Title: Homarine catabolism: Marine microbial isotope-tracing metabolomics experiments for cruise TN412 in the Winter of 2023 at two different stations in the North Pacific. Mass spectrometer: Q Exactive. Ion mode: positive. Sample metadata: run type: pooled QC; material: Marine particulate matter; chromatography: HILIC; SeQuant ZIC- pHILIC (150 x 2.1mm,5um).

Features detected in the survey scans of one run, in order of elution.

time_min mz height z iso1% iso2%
18.07 123.007 4.1e4 - - -
18.07 313.143 3.1e4 - - -
18.10 236.953 5.4e4 - - -
18.12 92.037 2.5e5 - - -
18.12 83.061 2.4e5 - - -
18.15 77.039 5.4e4 - - -
18.20 88.076 2.1e5 - - -
18.23 60.045 2.4e5 - - -
18.26 73.532 3.5e4 - - -
18.28 82.538 2.8e5 - - -
18.28 95.050 1.9e5 - - -
18.34 96.958 5.4e4 - - -
18.37 114.956 7.6e4 - - -
18.39 94.546 7.9e4 - - -
18.39 125.020 5.7e4 - - -
18.40 102.022 1.8e5 - - -
18.42 98.072 2.0e5 - - -
18.42 60.058 6.6e4 - - -
18.42 96.958 5.0e4 - - -
18.45 222.112 3.6e4 - - -
18.51 91.055 8.1e4 - - -
18.55 94.546 7.1e4 - - -
18.55 77.039 5.5e4 - - -
18.56 170.068 4.6e4 - - -
18.59 60.045 2.4e5 - - -
18.59 147.113 1.1e5 - - -
18.59 220.920 4.4e4 - - -
18.61 130.086 8.1e4 - - -
18.62 92.037 2.4e5 - - -
18.62 60.058 4.7e4 - - -
18.62 96.958 4.6e4 - - -
18.67 95.050 1.7e5 - - -
18.68 84.081 3.4e4 - - -
18.75 112.062 7.8e4 - - -
18.75 112.051 3.4e4 - - -
18.76 95.050 2.2e5 - - -
18.78 88.076 2.2e5 - - -
18.78 96.056 3.9e4 - - -
18.80 118.035 1.5e5 - - -
18.80 113.071 7.0e4 - - -
18.80 223.987 5.7e4 1 21 -
18.80 284.295 4.4e4 - - -
18.81 60.058 5.1e4 - - -
18.83 219.048 4.9e4 - - -
18.83 141.005 4.5e4 - - -
18.84 282.030 5.3e4 - - -
18.84 136.087 3.2e4 - - -
18.89 102.022 1.9e5 - - -
18.90 95.050 2.2e5 - - -
18.90 116.989 4.4e4 - - -
18.92 60.058 4.2e4 - - -
18.98 215.089 6.4e4 - - -
19.03 98.072 2.0e5 - - -
19.03 303.902 1.5e5 - - -
19.03 77.039 6.2e4 - - -
19.05 274.959 9.8e4 - - -
19.05 319.880 3.1e4 - - -
19.06 95.050 2.2e5 - - -
19.06 320.929 4.3e4 - - -
19.06 257.267 3.7e4 - - -
19.08 325.884 6.6e4 - - -
19.08 60.058 4.5e4 - - -
19.11 262.888 8.8e4 - - -
19.11 344.929 7.8e4 - - -
19.11 99.532 5.3e4 - - -
19.11 448.952 4.5e4 - - -
19.11 360.906 4.1e4 - - -
19.12 321.913 5.7e4 - - -
19.12 304.903 3.1e4 - - -
19.16 159.030 7.9e4 - - -
19.17 143.030 8.5e4 1 17 -
19.17 130.933 5.0e4 - - -
19.20 119.040 2.9e4 - - -
19.30 140.004 1.9e5 - - -
19.33 94.546 8.7e4 - - -
19.36 95.050 2.4e5 - - -
19.37 60.058 3.1e4 - - -
19.39 112.062 1.2e5 - - -
19.43 62.061 2.2e5 - - -
19.43 176.116 6.8e4 - - -
19.43 123.067 4.4e4 - - -
19.43 60.058 3.2e4 - - -
19.47 240.022 9.4e4 - - -
19.47 176.122 9.0e4 - - -
19.47 94.546 7.9e4 - - -
19.48 221.023 5.1e4 - - -
19.48 123.055 4.4e4 - - -
19.50 187.108 4.2e4 - - -
19.51 112.051 3.4e4 - - -
19.54 110.072 8.1e4 - - -
19.54 94.546 7.9e4 - - -
19.56 98.072 2.3e5 - - -
19.56 232.984 4.3e4 - - -
19.56 130.098 3.0e4 - - -
19.57 88.076 2.5e5 - - -
19.57 199.006 4.3e4 - - -
19.59 102.034 6.0e4 - - -
19.61 111.056 6.2e4 - - -
19.62 124.087 1.1e5 - - -
19.62 200.042 4.4e4 - - -
19.62 60.058 3.8e4 - - -
19.64 163.033 3.3e4 - - -
19.65 95.050 2.0e5 - - -
19.65 166.071 3.6e4 - - -
19.67 113.071 6.8e4 - - -
19.67 88.113 4.5e4 - - -
19.74 82.538 2.7e5 - - -
19.74 337.899 3.8e4 - - -
19.76 95.050 2.5e5 - - -
19.76 102.022 1.9e5 - - -
19.76 77.039 7.1e4 - - -
19.76 125.020 5.6e4 - - -
19.78 269.035 5.4e4 - - -
19.78 196.961 3.9e4 - - -
19.79 112.051 3.0e4 - - -
19.84 118.035 1.5e5 - - -
19.85 92.037 2.3e5 - - -
19.93 94.547 6.6e4 - - -
19.95 124.087 1.0e5 - - -
19.95 114.119 3.9e4 - - -
20.01 94.546 9.6e4 - - -
20.01 112.051 3.1e4 - - -
20.04 82.538 2.3e5 - - -
20.06 219.989 3.8e4 - - -
20.07 88.076 2.1e5 - - -
20.07 60.058 3.8e4 - - -
20.09 118.035 1.3e5 - - -
20.12 95.050 2.3e5 - - -
20.15 98.072 2.1e5 - - -
20.15 118.035 1.4e5 - - -
20.15 177.055 5.6e4 - - -
20.17 94.546 9.2e4 - - -
20.20 414.981 4.1e4 - - -
20.21 112.062 1.4e5 - - -
20.27 180.044 9.4e4 - - -
20.27 64.016 3.7e4 - - -
20.27 158.154 3.2e4 - - -
20.29 88.076 2.2e5 - - -
20.29 94.546 8.0e4 - - -
20.29 94.547 4.8e4 - - -
20.29 120.056 3.3e4 - - -
20.32 95.050 2.6e5 - - -
20.32 101.028 3.0e4 - - -
20.34 60.058 4.4e4 - - -
20.37 231.983 1.4e5 - - -
20.37 96.958 5.8e4 - - -
20.37 167.068 3.4e4 - - -
20.38 239.985 7.1e4 - - -
20.38 95.019 3.4e4 - - -
20.40 98.072 2.3e5 - - -
20.46 195.975 6.5e4 - - -
20.49 142.004 3.6e4 - - -
20.52 82.538 2.4e5 - - -
20.52 113.110 4.0e4 - - -
20.54 253.965 5.2e4 - - -
20.54 396.970 3.0e4 - - -
20.55 239.022 2.3e5 - - -
20.55 122.072 6.4e4 - - -
20.58 95.050 2.2e5 - - -
20.60 77.039 5.9e4 - - -
20.62 82.538 2.8e5 - - -
20.62 60.045 2.7e5 - - -
20.62 102.022 2.0e5 - - -
20.66 74.061 1.4e5 - - -
20.72 496.918 3.4e4 - - -
20.74 83.061 2.9e5 - - -
20.76 60.058 6.1e4 - - -
20.79 94.546 6.8e4 - - -
20.82 309.041 1.5e5 - - -
20.83 72.081 7.8e4 - - -
20.86 60.058 6.8e4 - - -
20.90 112.062 2.0e5 - - -
20.90 72.081 1.4e5 - - -
20.90 124.087 1.0e5 - - -
20.90 94.546 8.7e4 - - -
20.90 159.022 7.9e4 - - -
20.90 96.045 7.5e4 - - -
20.90 77.039 6.8e4 - - -
20.90 95.061 6.8e4 - - -
20.90 97.040 6.4e4 - - -
20.90 137.057 5.1e4 - - -
20.90 96.056 5.1e4 - - -
20.90 70.041 2.9e4 - - -
20.91 98.072 2.7e5 - - -
20.91 85.077 1.2e5 - - -
20.91 103.087 8.1e4 - - -
20.91 101.071 7.2e4 - - -
20.91 85.052 4.0e4 - - -
20.91 112.051 3.8e4 - - -
20.91 113.046 3.4e4 - - -
20.91 120.056 3.4e4 - - -
20.96 80.050 5.6e4 - - -
20.99 119.069 1.8e5 - - -
20.99 318.112 9.7e4 - - -
20.99 228.232 3.8e4 - - -
21.00 107.071 4.5e4 - - -
21.02 124.087 1.1e5 - - -
21.02 91.042 4.5e4 - - -
21.02 392.288 2.9e4 - - -
21.03 140.004 2.0e5 - - -
21.03 101.028 3.4e4 - - -
21.05 77.039 7.4e4 - - -
21.05 125.020 5.2e4 - - -
21.10 75.100 3.7e4 - - -
21.11 62.061 2.0e5 - - -
21.11 94.547 6.0e4 - - -
21.11 124.004 4.3e4 - - -
21.14 124.087 9.4e4 - - -
21.24 130.159 2.9e4 - - -
21.25 60.045 2.8e5 - - -
21.25 84.012 2.4e5 - - -
21.25 178.963 3.1e4 - - -
21.27 103.051 5.1e4 - - -
21.27 142.004 3.3e4 - - -
21.30 83.039 3.1e4 - - -
21.35 95.050 2.9e5 - - -
21.35 102.022 2.2e5 - - -
21.39 101.028 3.6e4 - - -
21.41 95.050 2.7e5 - - -
21.45 124.087 1.2e5 - - -
21.45 144.982 9.6e4 - - -
21.50 95.050 2.7e5 - - -
21.50 92.037 1.6e5 - - -
21.50 94.546 9.1e4 - - -
21.53 82.538 2.5e5 - - -
21.55 128.954 5.3e4 - - -
21.56 96.089 6.9e4 - - -
21.56 96.958 5.8e4 - - -
21.59 95.050 2.8e5 - - -
21.63 88.076 2.3e5 1 7 -
21.64 82.538 2.6e5 - - -
21.66 223.097 4.7e4 - - -
21.70 82.538 2.9e5 - - -
21.78 83.061 1.9e5 - - -
21.86 95.050 2.9e5 - - -
21.87 101.028 3.2e4 - - -
21.89 77.039 6.6e4 - - -
21.90 269.035 5.9e4 - - -
21.94 112.051 3.9e4 - - -
21.98 82.538 2.9e5 - - -
22.00 96.089 7.1e4 - - -
22.01 88.076 2.2e5 - - -
22.01 83.038 5.3e4 - - -
22.03 83.061 2.1e5 - - -
22.04 176.093 3.9e4 - - -
22.06 143.040 6.0e4 - - -
22.06 142.004 3.2e4 - - -
22.09 114.956 1.1e5 - - -
22.09 328.978 3.2e4 - - -
22.12 98.072 2.1e5 - - -
22.12 228.196 1.0e5 1 18 -
22.14 74.061 1.9e5 - - -
22.14 83.061 1.8e5 - - -
22.14 94.546 5.8e4 - - -
22.14 101.028 3.5e4 - - -
22.17 77.039 6.9e4 - - -
22.20 94.546 7.0e4 - - -
22.21 91.055 7.0e4 - - -
22.26 179.997 4.9e4 - - -
22.28 95.050 2.8e5 - - -
22.29 145.108 4.0e4 - - -
22.34 139.988 3.1e4 - - -
22.35 74.061 1.7e5 - - -
22.37 98.072 2.1e5 - - -
22.42 62.061 1.9e5 - - -
22.45 96.089 6.6e4 - - -
22.46 83.061 2.3e5 - - -
22.46 94.546 7.3e4 - - -
22.49 125.082 5.0e4 - - -
22.51 98.072 2.6e5 - - -
22.54 95.050 2.9e5 - - -
22.56 123.067 4.7e4 - - -
22.67 62.061 1.8e5 - - -
22.71 100.113 4.9e4 - - -
22.73 102.022 2.1e5 - - -
22.76 122.007 2.8e5 - - -
22.76 73.077 2.2e5 - - -
22.76 69.045 1.2e5 - - -
22.76 99.056 9.9e4 - - -
22.76 110.072 9.2e4 - - -
22.76 87.092 8.3e4 - - -
22.76 126.066 8.1e4 - - -
22.76 128.954 7.5e4 - - -
22.76 120.973 7.3e4 - - -
22.76 112.087 6.4e4 - - -
22.76 111.092 4.9e4 - - -
22.76 112.051 4.3e4 - - -
22.76 62.982 4.2e4 - - -
22.76 156.077 3.8e4 - - -
22.77 94.546 7.3e4 - - -
22.77 116.989 6.0e4 - - -
22.77 124.051 3.1e4 - - -
22.81 73.065 3.0e4 - - -
22.84 140.004 2.1e5 - - -
22.87 74.061 2.0e5 - - -
22.87 102.034 5.4e4 - - -
22.90 94.546 7.9e4 - - -
22.90 152.047 4.9e4 - - -
22.93 118.035 2.4e5 - - -
22.93 88.076 2.0e5 1 6 -
22.96 98.072 2.4e5 - - -
22.98 116.989 6.7e4 - - -
23.01 94.546 8.9e4 - - -
23.04 241.019 9.2e4 - - -
23.07 103.087 7.0e4 - - -
23.08 116.989 7.1e4 - - -
23.12 156.983 5.2e4 - - -
23.15 74.061 2.2e5 - - -
23.15 242.020 3.2e4 - - -
23.18 141.005 5.8e4 - - -
23.19 140.004 2.4e5 - - -
23.19 313.000 1.7e5 - - -
23.19 88.024 3.3e4 - - -
23.22 103.087 1.7e5 - - -
23.22 87.092 1.7e5 - - -
23.22 84.056 1.4e5 - - -
23.22 73.077 1.1e5 - - -
23.22 119.082 8.9e4 - - -
23.24 74.061 2.2e5 - - -
23.25 501.914 3.5e4 - - -
23.27 94.546 8.2e4 - - -
23.27 226.021 6.5e4 - - -
23.27 314.998 6.4e4 - - -
23.29 269.011 1.1e5 - - -
23.29 140.997 1.1e5 - - -
23.29 91.543 8.1e4 - - -
23.29 83.038 6.9e4 - - -
23.30 74.061 2.5e5 - - -
23.30 225.021 2.3e5 - - -
23.30 140.004 2.2e5 - - -
23.35 227.018 8.4e4 - - -
23.36 199.042 1.8e5 - - -
23.36 167.047 7.5e4 - - -
23.36 88.113 5.2e4 - - -
23.36 233.981 4.3e4 - - -
23.38 168.044 7.8e4 - - -
23.38 182.024 7.6e4 - - -
23.39 98.995 5.2e4 - - -
23.41 83.038 8.6e4 - - -
23.44 116.002 2.1e5 - - -
23.44 94.546 7.9e4 - - -
23.44 92.037 3.5e4 - - -
23.46 120.024 5.6e4 - - -
23.46 184.057 3.3e4 - - -
23.52 140.004 2.3e5 - - -
23.53 201.021 3.4e4 - - -
23.55 91.543 1.0e5 - - -
23.55 314.002 5.9e4 - - -
23.55 203.007 4.0e4 - - -
23.56 120.024 5.9e4 - - -
23.58 88.024 2.9e4 - - -
23.63 120.024 6.4e4 - - -
23.64 94.546 8.1e4 - - -
23.64 102.034 6.8e4 - - -
23.66 88.076 2.1e5 - - -
23.66 157.980 6.0e4 - - -
23.66 284.988 5.4e4 - - -
23.67 143.055 4.1e4 - - -
23.71 216.006 1.1e5 - - -
23.72 143.030 2.4e5 - - -
23.72 134.999 1.4e5 - - -
23.72 159.008 5.3e4 - - -
23.72 134.964 3.9e4 - - -
23.74 87.092 1.6e5 - - -
23.74 128.118 8.4e4 - - -
23.74 142.002 6.0e4 - - -
23.74 179.093 3.1e4 - - -
23.77 88.076 2.3e5 - - -
23.77 95.044 1.4e5 - - -
23.77 99.971 4.0e4 - - -
23.78 84.056 2.0e5 - - -
23.78 126.103 1.8e5 - - -
23.78 111.092 1.2e5 - - -
23.78 143.040 7.7e4 - - -
23.78 144.031 4.8e4 - - -
23.78 328.978 3.1e4 - - -
23.80 125.020 1.1e5 - - -
23.82 118.986 3.0e4 - - -
23.83 114.956 1.9e5 - - -
23.83 83.018 5.7e4 - - -
23.83 192.954 4.7e4 - - -
23.83 145.028 4.3e4 - - -
23.83 136.000 4.2e4 - - -
23.83 270.012 3.7e4 - - -
23.85 120.024 7.3e4 - - -
23.88 87.092 1.7e5 - - -
23.88 217.006 5.4e4 - - -
23.88 133.967 3.8e4 - - -
23.89 136.971 3.0e4 - - -
23.91 173.993 1.2e5 1 21 -
23.91 182.078 6.4e4 - - -
23.91 171.959 4.8e4 - - -
23.92 201.039 6.7e4 - - -
23.92 199.006 4.7e4 - - -
23.94 127.112 4.1e4 - - -
23.96 132.966 2.7e5 - - -
23.96 134.999 1.8e5 - - -
23.96 116.989 1.2e5 - - -
23.96 159.016 1.2e5 - - -
23.96 188.923 5.2e4 - - -
